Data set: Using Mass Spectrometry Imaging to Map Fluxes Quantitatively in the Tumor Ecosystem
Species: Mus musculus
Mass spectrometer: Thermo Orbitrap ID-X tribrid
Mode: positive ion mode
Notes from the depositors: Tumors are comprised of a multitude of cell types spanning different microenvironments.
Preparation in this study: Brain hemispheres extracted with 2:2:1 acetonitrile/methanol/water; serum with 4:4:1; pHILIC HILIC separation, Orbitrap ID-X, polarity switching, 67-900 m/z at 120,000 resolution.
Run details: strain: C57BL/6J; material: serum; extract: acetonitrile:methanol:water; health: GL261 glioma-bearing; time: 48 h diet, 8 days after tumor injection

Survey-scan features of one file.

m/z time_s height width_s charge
122.096 299 7.7e6 15 -
713.067 299 2.2e6 19 1
338.050 299 2.1e6 11 -
711.070 299 1.9e6 19 1
340.047 299 1.7e6 11 -
130.086 299 1.7e6 8 1
285.047 299 1.5e6 8 -
115.050 299 1.2e6 8 1
336.053 299 9.8e5 13 -
717.061 299 9.5e5 19 1
709.073 299 9.4e5 19 1
287.044 299 9.3e5 8 -
283.050 299 9.1e5 8 -
342.044 299 6.9e5 8 -
133.061 299 6.8e5 8 -
84.081 299 4.2e5 8 -
446.054 299 3.8e5 8 -
90.055 299 3.7e5 8 -
391.053 299 3.4e5 8 -
393.050 299 3.2e5 8 -
444.057 299 3.2e5 8 1
289.041 299 2.6e5 11 -
448.051 299 2.4e5 8 -
186.222 299 2.3e5 17 1
707.076 299 2.2e5 21 1
70.065 301 2.1e6 6 -
235.165 301 4.9e5 8 -
153.041 301 4.0e5 8 -
212.095 304 3.5e6 21 1
160.097 304 3.2e5 13 -
281.107 304 1.9e5 12 -
118.086 306 2.6e7 10 1
70.065 306 1.6e7 6 1
72.081 306 1.1e7 10 1
279.101 306 3.3e5 12 -
163.054 306 3.2e5 12 -
194.085 306 2.7e5 17 1
116.070 308 1.9e8 8 1
70.065 308 2.5e7 8 1
117.074 308 1.4e7 8 1
79.042 308 9.4e5 19 1
227.175 308 3.5e5 23 1
170.039 308 2.3e5 8 -
194.048 308 2.1e5 15 -
173.408 308 2.0e5 12 -
116.071 310 2.4e8 15 1
70.065 310 3.0e7 8 1
117.074 310 1.8e7 8 1
231.134 310 3.0e6 10 1
171.113 310 1.2e6 63 1
121.087 310 6.3e5 12 -
81.045 310 5.2e5 19 1
80.049 310 4.3e5 25 1
138.053 310 3.8e5 12 -
120.102 310 3.7e5 15 -
73.075 310 3.1e5 10 -
124.087 310 2.5e5 63 -
248.132 310 2.4e5 10 -
327.158 310 2.3e5 12 -
371.316 310 2.3e5 21 1
116.074 312 3.4e5 15 -
70.065 314 1.6e7 11 -
219.019 314 6.5e5 8 -
100.076 314 5.7e5 75 1
393.329 314 3.0e5 15 2
221.017 314 2.7e5 10 -
225.196 314 2.5e5 21 1
190.144 314 2.4e5 11 -
152.057 316 3.1e5 11 -
146.081 318 3.4e5 13 1
170.092 320 9.0e6 11 1
136.075 320 4.3e5 11 -
126.103 320 3.8e5 11 -
229.155 320 3.6e5 15 1
95.060 320 3.3e5 11 -
91.054 320 2.8e5 9 -
109.076 320 2.0e5 11 -
162.112 324 1.2e8 8 1
95.049 324 1.1e6 6 1
136.076 327 9.9e6 10 1
102.091 327 1.1e6 10 1
162.116 327 1.0e6 10 1
103.039 327 8.8e5 10 1
189.123 327 4.0e5 10 1
162.117 327 3.9e5 10 1
162.118 327 3.8e5 8 1
162.106 327 3.2e5 10 -
182.081 329 2.6e7 13 1
165.055 329 7.2e6 13 1
123.044 329 4.3e6 6 1
95.049 329 2.5e6 8 1
147.044 329 2.4e6 10 1
162.108 329 8.6e5 17 -
163.110 329 5.2e5 10 1
363.155 329 4.0e5 10 1
121.065 329 3.3e5 10 1
137.060 329 2.3e5 10 -
162.120 329 2.0e5 10 -
136.076 331 1.2e7 8 1
91.054 331 6.5e6 8 1
122.096 331 4.7e6 15 -
119.049 331 4.0e6 8 1
118.065 331 3.4e6 8 1
160.133 333 3.2e7 13 1
146.118 333 3.4e6 13 1
233.915 333 3.4e5 32 -
101.060 333 2.5e5 10 -
144.982 335 4.0e6 21 1
235.913 335 3.9e5 34 1
149.027 335 2.8e5 11 -
121.966 335 2.5e5 42 -
160.137 335 1.9e5 10 -
174.185 337 3.5e6 23 1
166.053 337 1.7e6 11 1
104.071 337 9.0e5 19 1
158.190 339 2.4e5 21 -
104.071 341 1.3e6 22 1
175.108 346 7.7e5 11 1
70.065 346 3.8e5 9 -
188.071 346 3.3e5 9 1
234.077 350 2.2e5 17 1
90.055 352 1.9e5 11 -
204.117 354 5.0e5 9 -
74.060 354 3.9e5 6 -
122.096 356 3.4e6 8 -
120.065 361 1.9e7 8 1
126.022 361 1.4e7 8 -
102.055 363 5.3e6 12 1
74.060 363 3.6e6 8 1
121.069 363 8.9e5 12 1
245.080 363 7.4e5 10 1
495.110 363 5.2e5 10 1
620.124 363 2.9e5 10 1
745.139 363 1.9e5 10 1
126.022 365 2.3e7 14 1
108.011 365 5.7e5 14 1
74.060 367 3.0e6 8 1
251.037 367 1.7e6 12 1
127.025 367 1.1e6 14 1
501.066 367 4.0e5 12 1
376.051 367 4.0e5 12 1
126.024 367 3.1e5 14 1
132.066 369 3.7e6 8 1
626.081 369 2.0e5 12 -
258.110 371 2.7e7 8 -
261.120 371 1.7e7 8 1
259.113 371 8.4e6 8 -
132.066 371 7.5e6 8 1
260.117 371 5.1e6 8 -
130.159 371 1.6e6 18 1
104.107 371 1.4e6 10 1
86.060 371 9.0e5 8 -
162.112 371 5.2e5 8 -
223.111 371 4.5e5 6 -
204.117 371 4.4e5 8 -
221.104 371 3.9e5 6 -
229.118 371 3.6e5 46 -
245.113 371 3.6e5 8 -
219.098 371 3.3e5 6 -
224.114 371 2.9e5 8 -
148.004 371 2.8e5 16 -
184.073 371 2.8e5 6 -
241.130 371 2.7e5 8 -
168.069 371 2.4e5 10 -
218.080 371 2.3e5 6 -
116.143 371 2.0e5 29 -
93.065 373 4.3e6 12 -
230.096 373 1.1e6 8 1
222.108 373 7.3e5 8 -
308.091 373 5.3e5 8 1
133.082 373 3.5e5 12 -
186.106 373 3.4e5 8 -
220.101 373 2.3e5 8 -
310.098 373 2.2e5 8 -
225.118 373 2.1e5 8 -
311.101 373 1.9e5 8 -
132.080 375 8.8e5 14 1
132.067 375 4.2e5 8 -
132.081 375 3.7e5 10 -
132.083 375 2.1e5 8 -
90.055 377 1.4e7 10 1
93.065 377 4.1e6 8 -
132.077 379 1.6e8 14 1
133.080 379 3.1e7 14 1
114.066 379 2.3e6 14 1
84.044 379 2.6e5 8 -
115.050 379 2.1e5 14 -
90.056 379 1.9e5 12 -
93.065 381 2.9e6 10 -
148.060 381 1.2e6 10 -
150.067 381 6.8e5 10 -
149.064 381 4.5e5 10 -
151.070 381 4.4e5 10 -
132.072 381 4.0e5 21 -
132.082 381 3.1e5 12 -
152.074 381 2.7e5 10 -
133.083 381 2.5e5 8 -
90.055 383 1.1e7 10 1
134.063 385 6.7e5 9 -
175.071 385 4.4e5 9 -
190.119 385 2.9e5 13 -
88.058 385 2.3e5 9 -
147.076 387 8.8e6 6 -
84.044 387 2.4e6 6 -
122.096 390 7.0e6 35 -
130.159 390 9.6e5 13 -
92.037 390 6.5e5 15 1
144.175 390 4.4e5 27 1
217.129 390 3.0e5 13 1
130.050 392 3.4e7 9 1
147.076 392 3.2e7 9 -
132.057 392 1.8e7 9 -
133.060 392 1.8e7 11 1
150.086 392 1.5e7 6 1
131.053 392 1.4e7 9 1
148.080 392 1.4e7 9 -
132.057 392 1.2e7 9 1
134.063 392 9.8e6 6 -
151.090 392 8.8e6 6 -
84.044 392 8.5e6 9 -
135.067 392 8.1e6 6 1
152.093 392 7.3e6 6 1
86.051 392 5.4e6 6 1
144.982 392 3.7e6 13 1
85.048 392 3.2e6 9 -
88.058 392 2.4e6 11 1
102.128 392 2.3e6 15 1
212.095 392 1.9e6 11 1
156.077 392 1.8e6 15 -
101.071 392 1.2e6 11 -
138.091 392 8.3e5 101 -
103.078 392 8.0e5 9 -
170.092 392 6.0e5 35 1
124.087 392 5.7e5 90 1
102.074 392 5.2e5 9 -
79.042 392 4.9e5 30 -
162.076 392 4.9e5 9 -
169.058 392 4.8e5 13 -
295.152 392 3.8e5 9 -
296.156 392 3.6e5 9 -
104.081 392 3.6e5 9 -
202.180 392 3.4e5 11 1
83.060 392 3.3e5 15 -
282.120 392 3.2e5 9 1
173.409 392 3.0e5 9 -
171.065 392 3.0e5 11 -
158.154 392 2.9e5 13 1
393.329 392 2.8e5 9 -
233.915 392 2.7e5 11 -
105.084 392 2.6e5 11 -
123.080 392 2.6e5 13 -
297.159 392 2.5e5 9 -
160.108 392 2.4e5 11 -
144.065 392 2.4e5 6 -
293.145 392 2.4e5 9 -
172.068 392 2.3e5 11 -
298.162 392 2.3e5 9 -
170.062 392 2.1e5 11 -
130.050 394 2.2e7 13 1
133.060 394 1.3e7 11 1
149.083 394 1.2e7 15 -
150.086 394 1.0e7 11 -
131.053 394 9.1e6 11 1
84.044 394 5.7e6 13 -
87.055 394 2.5e6 9 -
85.048 394 2.4e6 13 -
184.073 394 1.4e6 11 1
110.071 394 1.0e6 13 -
130.050 398 7.2e6 11 -
122.096 400 5.4e6 28 -
110.071 400 2.2e6 7 -
92.037 400 4.1e5 237 -
156.077 402 4.5e6 9 -
144.982 402 2.0e6 37 -
104.071 402 2.8e5 20 -
102.128 405 1.1e6 22 -
98.984 405 2.4e5 9 -
110.071 409 3.8e6 24 1
106.050 409 3.3e6 9 -
83.060 409 1.0e6 20 1
107.053 409 6.7e5 11 -
109.060 409 4.7e5 11 -
93.045 409 4.2e5 81 1
88.039 409 3.8e5 13 -
157.080 409 3.7e5 79 1
108.057 409 3.6e5 9 -
95.060 409 2.7e5 83 -
76.039 409 2.2e5 13 -
118.061 411 2.0e6 7 -
279.129 411 4.9e5 9 -
278.126 411 4.8e5 9 -
280.132 411 4.2e5 9 -
281.136 411 3.8e5 9 -
276.119 411 3.8e5 9 -
277.122 411 3.4e5 9 -
282.139 411 2.0e5 9 -
119.065 413 9.7e5 11 -
120.068 413 3.9e5 11 -
118.061 416 2.2e6 9 -
199.088 420 8.0e5 11 1
198.085 420 6.7e5 11 -
160.080 422 4.8e6 13 -
177.106 422 4.6e6 13 -
159.077 422 4.3e6 13 -
176.103 422 4.3e6 13 -
161.083 422 1.2e6 13 -
178.110 422 1.1e6 13 -
162.086 422 9.0e5 17 -
179.113 422 9.0e5 13 -
70.065 422 6.2e5 13 -
114.074 422 5.8e5 13 -
113.071 422 5.6e5 13 -
163.090 422 5.4e5 13 -
115.087 422 3.4e5 13 1
116.071 422 2.9e5 17 1
164.093 422 2.8e5 13 -
181.120 422 2.6e5 13 -
241.031 426 1.4e6 13 1
102.128 426 1.0e6 33 -
263.013 426 2.0e5 11 1
88.112 431 1.2e6 22 -
130.159 431 1.0e6 70 1
110.071 433 2.8e6 13 -
122.096 435 3.5e6 13 -
130.159 435 9.7e5 11 1
102.128 442 1.0e6 22 -
156.077 446 4.5e6 18 -
88.112 446 1.2e6 22 1
122.096 451 3.4e6 9 -
110.071 453 2.9e6 11 -
88.112 457 1.1e6 7 -
144.982 462 1.9e6 27 -
102.128 464 1.1e6 29 -
88.112 464 1.0e6 24 -
156.077 468 4.4e6 26 -
427.095 471 3.6e5 13 -
429.102 471 2.3e5 13 -
428.098 471 2.0e5 13 -
106.086 473 6.8e5 9 -
106.086 477 2.6e6 9 -
122.096 484 3.3e6 24 -
106.086 484 3.3e6 13 1
144.982 484 1.5e6 11 -
88.076 484 5.2e5 18 1
236.938 490 2.0e5 189 -
88.112 493 7.8e5 11 -
122.096 497 3.1e6 26 -
193.998 497 9.8e5 15 1
146.980 497 7.5e5 43 -
176.971 499 1.2e7 37 1
352.935 499 3.8e6 34 1
158.961 499 1.1e6 34 1
98.984 499 4.0e5 39 -
528.899 501 4.6e5 54 1
102.128 505 1.1e6 24 -
88.112 510 1.1e6 21 -
102.128 514 9.4e5 31 -
88.112 516 9.9e5 15 -
122.096 534 2.8e6 29 -
146.980 538 7.0e5 202 -
88.112 545 9.1e5 31 -
144.982 549 1.4e6 9 -
104.107 551 3.3e6 7 -
122.096 553 2.5e6 9 -
104.107 558 2.4e7 9 1
74.096 558 3.0e5 149 -
104.107 567 3.2e7 17 1
105.110 567 2.8e6 17 1
157.097 569 7.5e5 17 1
104.109 571 2.5e5 22 -
122.096 575 2.4e6 24 -
109.076 577 1.9e5 24 1
122.096 593 2.3e6 9 -
203.150 600 5.1e5 16 1
144.982 633 1.4e6 58 -
122.096 635 2.0e6 11 -
133.097 638 7.1e5 16 1
115.087 638 1.9e5 18 1
116.071 640 7.3e5 18 1
144.982 649 1.3e6 9 -
84.081 673 5.6e5 7 -
130.086 678 3.9e6 9 1
84.081 678 2.8e6 9 1
147.113 680 9.9e6 9 1
212.095 680 1.8e6 24 1
130.086 682 5.6e6 15 1
129.102 682 2.6e5 15 1
84.081 684 3.8e6 11 1
147.113 686 9.3e6 11 1
124.087 704 2.3e5 247 -
175.119 706 7.8e6 18 -
122.096 706 1.9e6 51 -
116.071 706 2.4e5 18 1
176.122 709 2.8e6 18 1
144.982 709 1.3e6 36 -
158.092 709 2.2e5 15 -
179.132 709 2.0e5 15 -
158.961 722 3.3e5 110 -
198.953 733 4.5e5 51 -
122.096 735 1.5e6 36 -
